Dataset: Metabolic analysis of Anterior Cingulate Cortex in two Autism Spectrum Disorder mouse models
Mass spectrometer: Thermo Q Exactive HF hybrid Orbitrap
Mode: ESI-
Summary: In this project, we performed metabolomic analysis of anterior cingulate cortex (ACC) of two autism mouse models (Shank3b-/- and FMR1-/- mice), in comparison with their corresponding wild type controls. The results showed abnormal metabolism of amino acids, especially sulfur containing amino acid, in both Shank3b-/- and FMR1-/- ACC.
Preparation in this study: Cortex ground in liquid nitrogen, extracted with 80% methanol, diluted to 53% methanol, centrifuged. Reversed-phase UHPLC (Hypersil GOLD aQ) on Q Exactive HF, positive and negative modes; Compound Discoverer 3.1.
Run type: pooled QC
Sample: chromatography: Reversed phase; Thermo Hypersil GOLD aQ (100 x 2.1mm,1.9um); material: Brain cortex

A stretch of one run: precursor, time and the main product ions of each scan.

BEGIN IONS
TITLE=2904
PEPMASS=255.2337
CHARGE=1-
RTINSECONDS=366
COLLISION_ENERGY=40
63.8077 11
255.2337 999
END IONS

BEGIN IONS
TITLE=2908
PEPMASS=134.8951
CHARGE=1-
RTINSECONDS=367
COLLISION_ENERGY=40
99.9262 50
134.8950 999
END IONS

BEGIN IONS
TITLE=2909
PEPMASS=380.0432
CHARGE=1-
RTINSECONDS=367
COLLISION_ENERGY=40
62.7150 250
74.8605 241
90.9234 266
92.7604 239
109.4937 243
135.2766 288
225.1315 249
320.0215 999
END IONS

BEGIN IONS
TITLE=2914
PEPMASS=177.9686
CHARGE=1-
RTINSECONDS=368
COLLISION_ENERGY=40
59.0140 999
90.9236 35
91.9314 34
END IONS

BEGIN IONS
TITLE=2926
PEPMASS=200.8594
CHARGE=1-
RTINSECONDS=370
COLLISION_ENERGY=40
59.0140 424
99.9261 999
100.9263 42
200.8596 723
END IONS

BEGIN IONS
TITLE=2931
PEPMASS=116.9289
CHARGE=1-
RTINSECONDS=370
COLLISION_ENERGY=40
99.9261 344
100.9262 35
116.9289 999
END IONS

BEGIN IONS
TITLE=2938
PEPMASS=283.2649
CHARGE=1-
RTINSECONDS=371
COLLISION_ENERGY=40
283.1734 8
283.1862 7
283.2648 999
283.3220 6
283.3384 10
END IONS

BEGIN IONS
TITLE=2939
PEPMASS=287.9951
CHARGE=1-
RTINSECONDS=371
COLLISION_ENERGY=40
59.0140 999
66.2774 118
69.2436 100
75.6204 112
84.1888 116
101.8121 97
109.0372 113
112.6023 113
END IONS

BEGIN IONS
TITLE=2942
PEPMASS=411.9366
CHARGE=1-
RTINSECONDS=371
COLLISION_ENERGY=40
50.9749 176
59.0141 999
119.9145 164
234.9766 228
235.9740 738
302.3021 290
351.9512 189
END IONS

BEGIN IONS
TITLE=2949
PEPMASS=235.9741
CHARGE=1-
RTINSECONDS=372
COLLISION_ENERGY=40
59.0140 999
191.9845 75
208.9512 32
235.9742 50
END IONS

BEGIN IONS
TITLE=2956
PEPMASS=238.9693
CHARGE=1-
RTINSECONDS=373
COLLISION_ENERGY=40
59.0140 999
116.9290 318
117.9286 35
142.9250 103
152.9324 33
176.8950 54
194.9066 236
211.9463 46
220.9024 43
238.9684 42
END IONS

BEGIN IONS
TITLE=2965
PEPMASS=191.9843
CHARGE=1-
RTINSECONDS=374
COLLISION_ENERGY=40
59.0140 999
107.9264 59
END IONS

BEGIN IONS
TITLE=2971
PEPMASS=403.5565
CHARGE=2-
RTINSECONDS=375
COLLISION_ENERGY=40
56.3799 182
64.3979 167
69.4862 174
78.9591 999
90.4818 173
114.1806 216
134.0475 277
143.5576 201
299.7283 215
END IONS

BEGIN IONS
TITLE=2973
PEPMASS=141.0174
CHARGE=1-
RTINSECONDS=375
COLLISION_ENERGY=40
59.0141 999
105.9285 91
113.9269 121
114.8729 98
END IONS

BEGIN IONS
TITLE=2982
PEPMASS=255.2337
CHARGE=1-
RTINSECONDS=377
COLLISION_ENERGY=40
255.1678 13
255.2335 999
255.3183 7
END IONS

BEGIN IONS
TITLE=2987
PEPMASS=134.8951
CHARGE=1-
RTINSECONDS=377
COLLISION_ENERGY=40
51.9317 9
98.0016 11
99.9263 71
134.8950 999
END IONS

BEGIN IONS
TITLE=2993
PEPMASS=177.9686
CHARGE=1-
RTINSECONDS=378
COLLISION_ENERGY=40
59.0140 999
90.9237 40
91.9316 34
END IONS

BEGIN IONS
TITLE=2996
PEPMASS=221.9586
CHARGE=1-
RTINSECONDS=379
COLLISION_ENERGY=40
59.0140 999
96.3327 69
151.9537 91
177.9682 480
197.3685 86
END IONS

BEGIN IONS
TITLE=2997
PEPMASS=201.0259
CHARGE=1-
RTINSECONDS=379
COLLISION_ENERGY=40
59.0140 459
99.9261 999
100.9262 60
201.0259 57
END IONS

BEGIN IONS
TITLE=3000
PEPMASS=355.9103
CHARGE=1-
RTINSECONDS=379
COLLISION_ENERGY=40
59.0138 961
59.9260 498
177.9678 535
302.2969 999
348.1186 443
END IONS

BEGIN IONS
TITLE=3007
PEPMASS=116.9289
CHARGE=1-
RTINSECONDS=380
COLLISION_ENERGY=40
99.9261 326
100.9262 44
116.9289 999
END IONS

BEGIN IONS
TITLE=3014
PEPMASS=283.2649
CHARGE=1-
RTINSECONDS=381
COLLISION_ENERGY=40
283.1916 8
283.2061 5
283.2649 999
283.3423 8
END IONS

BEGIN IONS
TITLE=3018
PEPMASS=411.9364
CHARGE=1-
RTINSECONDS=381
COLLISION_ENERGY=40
59.0139 999
92.9023 201
93.9028 184
231.9073 200
235.9738 571
326.0463 224
END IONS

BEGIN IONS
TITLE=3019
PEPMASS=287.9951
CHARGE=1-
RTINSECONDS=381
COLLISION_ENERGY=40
59.0140 999
84.4822 125
152.4492 146
263.6870 134
END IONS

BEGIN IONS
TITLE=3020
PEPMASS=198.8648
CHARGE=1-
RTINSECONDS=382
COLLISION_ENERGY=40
59.0140 437
99.9261 999
100.9263 35
END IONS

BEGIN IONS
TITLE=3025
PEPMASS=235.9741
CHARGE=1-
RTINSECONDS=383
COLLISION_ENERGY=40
59.0140 999
191.9844 77
235.9740 48
END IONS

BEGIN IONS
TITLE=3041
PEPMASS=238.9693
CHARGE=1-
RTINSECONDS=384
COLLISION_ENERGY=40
59.0140 999
116.9288 308
142.9256 86
152.9323 43
176.8956 52
194.9070 201
211.9459 62
238.9699 60
END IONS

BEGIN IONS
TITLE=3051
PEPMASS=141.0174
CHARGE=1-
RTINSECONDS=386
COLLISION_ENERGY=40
55.9191 92
59.0141 999
97.9485 118
126.8922 125
END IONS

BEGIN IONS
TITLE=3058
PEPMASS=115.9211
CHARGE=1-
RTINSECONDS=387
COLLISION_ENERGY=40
99.9261 458
115.9210 999
END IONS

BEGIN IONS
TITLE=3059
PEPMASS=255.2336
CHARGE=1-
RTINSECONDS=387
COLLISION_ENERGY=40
63.8077 10
255.2336 999
END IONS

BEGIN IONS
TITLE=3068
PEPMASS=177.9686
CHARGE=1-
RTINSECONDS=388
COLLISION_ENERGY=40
59.0141 999
90.9241 40
END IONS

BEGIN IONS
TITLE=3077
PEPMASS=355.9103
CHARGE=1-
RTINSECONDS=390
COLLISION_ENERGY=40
59.0139 999
161.1409 487
177.9695 475
296.0649 476
END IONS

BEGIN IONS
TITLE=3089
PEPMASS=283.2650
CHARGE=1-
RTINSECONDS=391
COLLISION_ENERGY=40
283.1912 11
283.2066 6
283.2649 999
283.3427 6
END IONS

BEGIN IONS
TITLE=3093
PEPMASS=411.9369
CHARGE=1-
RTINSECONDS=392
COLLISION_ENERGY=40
59.0140 999
234.9750 305
235.9741 640
297.8007 212
306.0442 189
END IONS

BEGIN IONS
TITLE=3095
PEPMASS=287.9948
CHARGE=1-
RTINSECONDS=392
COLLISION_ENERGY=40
50.8357 160
55.3286 147
59.0141 999
69.7049 148
87.8505 156
114.1756 176
141.1107 143
244.9073 166
END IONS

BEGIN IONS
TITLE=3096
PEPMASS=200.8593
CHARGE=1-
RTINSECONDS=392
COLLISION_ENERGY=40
59.0140 409
99.9261 999
200.8599 676
END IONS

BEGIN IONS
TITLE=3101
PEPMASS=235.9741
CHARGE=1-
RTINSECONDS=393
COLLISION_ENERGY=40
59.0140 999
191.9844 77
235.9740 44
END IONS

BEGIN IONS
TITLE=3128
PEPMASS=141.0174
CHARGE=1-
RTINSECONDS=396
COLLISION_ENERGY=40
52.9318 101
59.0140 999
95.9079 107
113.9271 145
END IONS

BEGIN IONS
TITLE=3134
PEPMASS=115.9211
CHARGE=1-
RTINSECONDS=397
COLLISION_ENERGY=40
99.9261 448
115.9210 999
END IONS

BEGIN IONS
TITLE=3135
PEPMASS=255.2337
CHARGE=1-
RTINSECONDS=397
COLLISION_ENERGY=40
63.8077 11
255.2336 999
END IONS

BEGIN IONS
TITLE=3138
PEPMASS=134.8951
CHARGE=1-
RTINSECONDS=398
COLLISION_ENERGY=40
99.9259 51
101.1317 10
134.8951 999
END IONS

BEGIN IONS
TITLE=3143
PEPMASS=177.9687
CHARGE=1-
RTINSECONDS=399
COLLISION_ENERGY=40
59.0141 999
90.9236 41
91.9318 30
END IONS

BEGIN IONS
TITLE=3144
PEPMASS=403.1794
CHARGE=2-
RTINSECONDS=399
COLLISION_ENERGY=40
62.1304 647
84.4971 597
121.2991 680
127.0513 999
128.7167 742
145.9292 651
161.8069 632
176.8571 642
189.3373 627
251.8941 682
END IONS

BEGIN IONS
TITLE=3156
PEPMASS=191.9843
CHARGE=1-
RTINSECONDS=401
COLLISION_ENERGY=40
59.0140 999
107.9264 65
END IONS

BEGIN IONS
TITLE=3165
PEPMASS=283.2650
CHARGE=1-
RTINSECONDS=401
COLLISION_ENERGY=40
283.1705 10
283.2649 999
283.3218 5
283.3390 12
END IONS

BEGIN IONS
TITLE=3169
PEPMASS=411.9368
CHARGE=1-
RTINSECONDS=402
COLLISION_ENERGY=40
51.0529 163
59.0140 999
226.8642 191
235.9736 381
303.8698 206
END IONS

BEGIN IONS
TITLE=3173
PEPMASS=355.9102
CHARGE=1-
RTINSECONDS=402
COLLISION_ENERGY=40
56.0525 755
59.0142 950
109.0207 835
177.9690 999
END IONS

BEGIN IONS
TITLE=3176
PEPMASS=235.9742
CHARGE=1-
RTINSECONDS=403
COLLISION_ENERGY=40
59.0140 999
191.9845 79
235.9738 50
END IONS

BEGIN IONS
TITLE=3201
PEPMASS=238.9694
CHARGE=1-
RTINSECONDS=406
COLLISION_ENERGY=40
59.0140 999
61.0182 32
116.9290 300
142.9256 70
152.9331 37
176.8954 41
194.9070 185
238.9691 32
END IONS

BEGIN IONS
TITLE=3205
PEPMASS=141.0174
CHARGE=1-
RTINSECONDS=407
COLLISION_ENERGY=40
55.1561 87
59.0140 999
62.3596 92
63.7863 77
65.2904 85
121.1674 113
131.8383 85
END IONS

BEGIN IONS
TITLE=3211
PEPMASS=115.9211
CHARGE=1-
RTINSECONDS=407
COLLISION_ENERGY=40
99.9261 455
115.9210 999
END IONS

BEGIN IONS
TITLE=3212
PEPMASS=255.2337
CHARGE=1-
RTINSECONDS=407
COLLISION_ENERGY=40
255.1668 11
255.2337 999
255.2837 9
255.3193 5
END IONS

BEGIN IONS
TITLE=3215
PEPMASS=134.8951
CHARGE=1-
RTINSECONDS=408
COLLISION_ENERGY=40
73.0740 9
99.9261 63
134.8950 999
END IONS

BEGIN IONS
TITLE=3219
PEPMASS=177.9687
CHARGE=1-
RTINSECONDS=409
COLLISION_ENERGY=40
59.0140 999
90.9239 40
END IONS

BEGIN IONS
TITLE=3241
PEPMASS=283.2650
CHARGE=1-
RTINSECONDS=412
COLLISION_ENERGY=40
283.1714 8
283.2650 999
283.3217 6
283.3387 11
END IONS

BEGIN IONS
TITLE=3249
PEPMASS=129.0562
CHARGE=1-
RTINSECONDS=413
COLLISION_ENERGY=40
60.7693 950
64.8030 999
END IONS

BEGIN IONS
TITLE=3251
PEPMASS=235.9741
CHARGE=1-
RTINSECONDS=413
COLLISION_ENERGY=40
59.0140 999
191.9845 78
235.9740 47
END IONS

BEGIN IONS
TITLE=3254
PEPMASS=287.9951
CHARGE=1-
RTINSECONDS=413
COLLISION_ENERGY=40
50.6058 227
54.4484 163
59.0141 999
87.8300 205
149.1232 228
212.8895 189
END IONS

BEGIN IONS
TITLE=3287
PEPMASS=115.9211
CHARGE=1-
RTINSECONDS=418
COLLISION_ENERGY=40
99.9260 435
115.9210 999
END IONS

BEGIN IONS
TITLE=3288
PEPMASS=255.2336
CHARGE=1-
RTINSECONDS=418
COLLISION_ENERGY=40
63.8076 11
255.2336 999
END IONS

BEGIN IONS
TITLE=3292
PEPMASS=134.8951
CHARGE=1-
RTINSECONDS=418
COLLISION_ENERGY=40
78.8826 8
93.0344 8
99.9259 51
134.8950 999
END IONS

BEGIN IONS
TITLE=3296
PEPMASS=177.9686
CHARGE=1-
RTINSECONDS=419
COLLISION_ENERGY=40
59.0140 999
90.9238 38
91.9318 35
END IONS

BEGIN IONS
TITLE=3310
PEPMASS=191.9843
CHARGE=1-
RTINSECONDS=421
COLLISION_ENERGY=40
59.0140 999
END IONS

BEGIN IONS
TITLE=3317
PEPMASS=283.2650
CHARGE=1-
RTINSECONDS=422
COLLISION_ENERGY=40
70.8153 10
283.2649 999
END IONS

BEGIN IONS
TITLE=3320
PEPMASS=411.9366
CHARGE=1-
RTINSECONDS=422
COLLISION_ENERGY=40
59.0138 999
88.9467 202
147.8773 243
235.9730 828
302.2991 512
END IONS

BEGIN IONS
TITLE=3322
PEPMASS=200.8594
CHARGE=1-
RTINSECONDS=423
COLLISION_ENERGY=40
59.0140 315
99.9261 999
100.9264 32
200.8597 667
END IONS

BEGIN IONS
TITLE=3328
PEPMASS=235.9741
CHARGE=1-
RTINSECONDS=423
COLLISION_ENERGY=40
59.0140 999
191.9846 78
235.9741 52
END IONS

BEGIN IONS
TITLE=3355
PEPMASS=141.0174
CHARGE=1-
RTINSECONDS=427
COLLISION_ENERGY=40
59.0140 999
60.3891 95
70.5225 81
71.6596 82
89.6432 92
101.8254 92
118.9096 85
END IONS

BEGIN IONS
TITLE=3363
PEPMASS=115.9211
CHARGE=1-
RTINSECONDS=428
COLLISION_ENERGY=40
99.9261 433
115.9210 999
END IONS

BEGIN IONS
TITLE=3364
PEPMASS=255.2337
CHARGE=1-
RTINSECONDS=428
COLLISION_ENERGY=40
255.2336 999
255.3007 10
END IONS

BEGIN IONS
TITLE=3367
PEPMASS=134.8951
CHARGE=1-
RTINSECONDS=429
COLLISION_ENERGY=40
51.0787 8
95.9926 8
99.9263 57
134.8951 999
END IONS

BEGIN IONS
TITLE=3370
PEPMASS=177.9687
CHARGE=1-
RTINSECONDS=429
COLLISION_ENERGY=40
59.0140 999
90.9237 30
END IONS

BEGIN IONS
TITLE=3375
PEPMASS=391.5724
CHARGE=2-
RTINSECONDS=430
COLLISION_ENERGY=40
67.5761 358
75.6668 352
76.6289 320
78.9591 747
101.3249 342
255.0897 999
270.2815 349
327.0105 346
372.1692 382
582.6057 390
END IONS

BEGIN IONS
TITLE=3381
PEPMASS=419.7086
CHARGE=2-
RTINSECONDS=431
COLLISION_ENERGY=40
60.1932 674
73.7552 575
77.8637 574
81.8427 585
96.0092 999
437.3824 644
831.2810 619
END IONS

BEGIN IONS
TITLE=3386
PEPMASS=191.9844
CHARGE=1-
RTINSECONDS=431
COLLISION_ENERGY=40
59.0140 999
107.9266 47
END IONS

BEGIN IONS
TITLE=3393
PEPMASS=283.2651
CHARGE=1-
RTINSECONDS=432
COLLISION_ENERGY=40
283.1870 9
283.2650 999
283.3220 6
283.3378 5
END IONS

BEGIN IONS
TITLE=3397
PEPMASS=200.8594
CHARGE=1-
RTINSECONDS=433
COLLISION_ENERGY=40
59.0140 277
99.9261 999
100.9261 42
200.8597 658
END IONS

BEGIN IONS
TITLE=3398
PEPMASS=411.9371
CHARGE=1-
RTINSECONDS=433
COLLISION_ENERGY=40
59.0138 999
208.9328 305
235.9725 275
276.2272 240
END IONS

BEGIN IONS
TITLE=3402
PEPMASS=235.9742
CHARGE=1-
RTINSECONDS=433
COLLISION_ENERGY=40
59.0140 999
191.9844 78
235.9737 51
END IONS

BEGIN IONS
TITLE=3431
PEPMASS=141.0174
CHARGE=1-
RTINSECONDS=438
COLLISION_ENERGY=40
59.0140 999
59.7425 84
60.2788 89
113.8002 88
END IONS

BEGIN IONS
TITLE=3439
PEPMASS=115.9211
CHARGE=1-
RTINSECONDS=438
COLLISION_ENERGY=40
99.9261 423
115.9210 999
END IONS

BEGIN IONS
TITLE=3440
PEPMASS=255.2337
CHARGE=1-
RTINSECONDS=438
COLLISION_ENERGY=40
63.8078 10
255.2337 999
END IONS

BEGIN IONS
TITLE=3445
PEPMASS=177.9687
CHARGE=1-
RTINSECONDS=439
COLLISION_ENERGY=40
59.0140 999
90.9241 37
END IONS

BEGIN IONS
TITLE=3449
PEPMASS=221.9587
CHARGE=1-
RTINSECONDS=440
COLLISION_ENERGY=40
59.0140 999
101.1395 100
177.9032 102
177.9684 528
END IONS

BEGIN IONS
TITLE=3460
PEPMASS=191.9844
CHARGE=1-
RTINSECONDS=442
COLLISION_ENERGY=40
59.0140 999
107.9265 51
END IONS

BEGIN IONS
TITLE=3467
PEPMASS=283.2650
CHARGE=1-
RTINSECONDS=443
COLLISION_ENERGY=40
70.8153 11
283.2650 999
END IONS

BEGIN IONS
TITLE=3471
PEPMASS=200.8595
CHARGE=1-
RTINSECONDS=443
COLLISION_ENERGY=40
59.0140 260
99.9261 999
100.9264 47
200.8597 663
END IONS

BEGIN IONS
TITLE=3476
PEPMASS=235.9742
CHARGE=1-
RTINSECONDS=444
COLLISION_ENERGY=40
59.0140 999
191.9846 82
235.9743 49
END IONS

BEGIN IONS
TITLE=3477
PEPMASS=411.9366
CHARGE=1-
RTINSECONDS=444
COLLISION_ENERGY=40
59.0141 999
68.9231 329
180.2205 322
194.1749 364
235.9745 807
END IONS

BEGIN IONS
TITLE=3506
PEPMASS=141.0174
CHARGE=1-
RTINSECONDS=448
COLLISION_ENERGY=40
59.0140 999
113.9265 104
END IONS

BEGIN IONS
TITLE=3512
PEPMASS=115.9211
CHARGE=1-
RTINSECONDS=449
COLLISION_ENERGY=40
99.9261 428
115.9210 999
END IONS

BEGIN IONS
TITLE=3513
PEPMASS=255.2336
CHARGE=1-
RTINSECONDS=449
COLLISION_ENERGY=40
255.1515 9
255.2336 999
255.2980 15
END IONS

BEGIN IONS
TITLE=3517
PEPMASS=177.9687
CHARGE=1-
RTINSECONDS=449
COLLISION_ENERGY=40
59.0140 999
90.9240 43
END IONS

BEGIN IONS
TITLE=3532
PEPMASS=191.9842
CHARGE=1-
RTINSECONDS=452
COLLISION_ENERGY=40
59.0140 999
107.9266 64
END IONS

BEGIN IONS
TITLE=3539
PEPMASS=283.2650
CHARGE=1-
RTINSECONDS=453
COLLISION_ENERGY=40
70.8153 11
283.2648 999
END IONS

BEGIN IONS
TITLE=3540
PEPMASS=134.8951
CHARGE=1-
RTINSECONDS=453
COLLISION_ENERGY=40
93.0348 9
99.9260 57
117.0388 9
134.8950 999
END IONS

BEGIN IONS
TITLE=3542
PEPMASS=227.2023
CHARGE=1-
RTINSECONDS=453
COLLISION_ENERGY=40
159.1322 48
227.2022 999
END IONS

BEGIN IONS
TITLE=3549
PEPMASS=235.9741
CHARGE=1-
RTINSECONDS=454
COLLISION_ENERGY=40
59.0140 999
191.9844 78
235.9740 50
END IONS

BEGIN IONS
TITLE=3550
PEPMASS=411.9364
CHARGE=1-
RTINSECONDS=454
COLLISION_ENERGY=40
59.0140 999
183.9596 292
235.9739 425
350.6999 228
378.2793 261
END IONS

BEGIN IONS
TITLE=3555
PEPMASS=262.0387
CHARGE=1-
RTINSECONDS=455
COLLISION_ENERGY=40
101.1388 558
130.0175 953
131.0139 999
142.9252 531
218.0317 525
262.0385 445
END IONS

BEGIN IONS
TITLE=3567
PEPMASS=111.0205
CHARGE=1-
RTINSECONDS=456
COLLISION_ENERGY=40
111.0094 706
111.0202 999
111.0454 654
END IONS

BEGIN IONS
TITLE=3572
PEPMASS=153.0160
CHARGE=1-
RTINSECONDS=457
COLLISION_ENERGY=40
77.0967 98
107.0379 100
120.8975 138
133.0096 999
153.0161 193
END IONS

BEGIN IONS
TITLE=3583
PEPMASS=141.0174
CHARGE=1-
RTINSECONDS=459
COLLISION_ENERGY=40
59.0140 999
61.5006 97
END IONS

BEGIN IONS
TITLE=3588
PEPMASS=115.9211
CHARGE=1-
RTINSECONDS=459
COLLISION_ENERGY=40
99.9261 424
115.9210 999
END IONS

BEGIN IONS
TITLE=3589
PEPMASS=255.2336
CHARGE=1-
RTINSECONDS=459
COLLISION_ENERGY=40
255.1553 8
255.1676 7
255.2336 999
255.2958 8
END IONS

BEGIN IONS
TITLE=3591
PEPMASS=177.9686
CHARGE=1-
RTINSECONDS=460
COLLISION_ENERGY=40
59.0140 999
90.9237 37
151.9527 34
END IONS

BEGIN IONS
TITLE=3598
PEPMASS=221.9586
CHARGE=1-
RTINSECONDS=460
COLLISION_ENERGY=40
59.0140 999
80.9673 102
127.8765 89
177.9689 490
END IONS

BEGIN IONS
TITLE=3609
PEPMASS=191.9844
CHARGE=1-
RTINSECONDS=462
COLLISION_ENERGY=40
59.0140 999
107.9270 47
149.9374 32
END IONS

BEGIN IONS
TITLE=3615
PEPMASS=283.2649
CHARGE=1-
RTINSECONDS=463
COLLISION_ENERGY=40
283.1569 5
283.1917 9
283.2061 6
283.2649 999
283.3424 9
283.3549 8
END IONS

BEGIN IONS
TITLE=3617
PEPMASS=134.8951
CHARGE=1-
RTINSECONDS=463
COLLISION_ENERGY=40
91.0492 8
99.9262 55
107.0510 8
109.0355 7
132.9210 8
134.8950 999
END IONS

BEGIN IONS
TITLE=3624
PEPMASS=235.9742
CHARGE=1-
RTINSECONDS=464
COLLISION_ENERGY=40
59.0140 999
191.9845 78
235.9742 51
END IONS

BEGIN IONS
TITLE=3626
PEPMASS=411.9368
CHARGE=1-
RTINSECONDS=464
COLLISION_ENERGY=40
59.0139 999
82.9160 318
85.0148 265
132.0743 301
152.0432 340
234.9772 359
235.9732 799
302.2901 382
END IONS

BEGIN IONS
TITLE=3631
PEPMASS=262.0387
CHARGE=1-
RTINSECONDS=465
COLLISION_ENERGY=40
52.0088 253
94.1319 256
101.1368 347
127.8892 267
130.0178 782
131.0144 999
262.0390 448
END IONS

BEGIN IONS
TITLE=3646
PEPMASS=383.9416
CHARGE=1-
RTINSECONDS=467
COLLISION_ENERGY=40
59.0139 999
129.8988 315
169.1889 246
189.0000 236
235.9734 557
END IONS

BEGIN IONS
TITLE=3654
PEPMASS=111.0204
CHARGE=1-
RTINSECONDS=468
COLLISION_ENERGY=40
58.0401 370
104.1315 431
111.0203 999
END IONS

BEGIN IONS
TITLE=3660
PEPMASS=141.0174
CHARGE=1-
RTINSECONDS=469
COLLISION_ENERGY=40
59.0140 999
69.9097 85
101.1370 91
110.0416 94
END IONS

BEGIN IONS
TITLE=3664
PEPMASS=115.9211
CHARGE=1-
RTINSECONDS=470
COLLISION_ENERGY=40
99.9261 439
115.9210 999
END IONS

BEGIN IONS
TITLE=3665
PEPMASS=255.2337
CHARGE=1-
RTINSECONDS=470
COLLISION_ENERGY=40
255.1709 9
255.2337 999
255.3130 11
END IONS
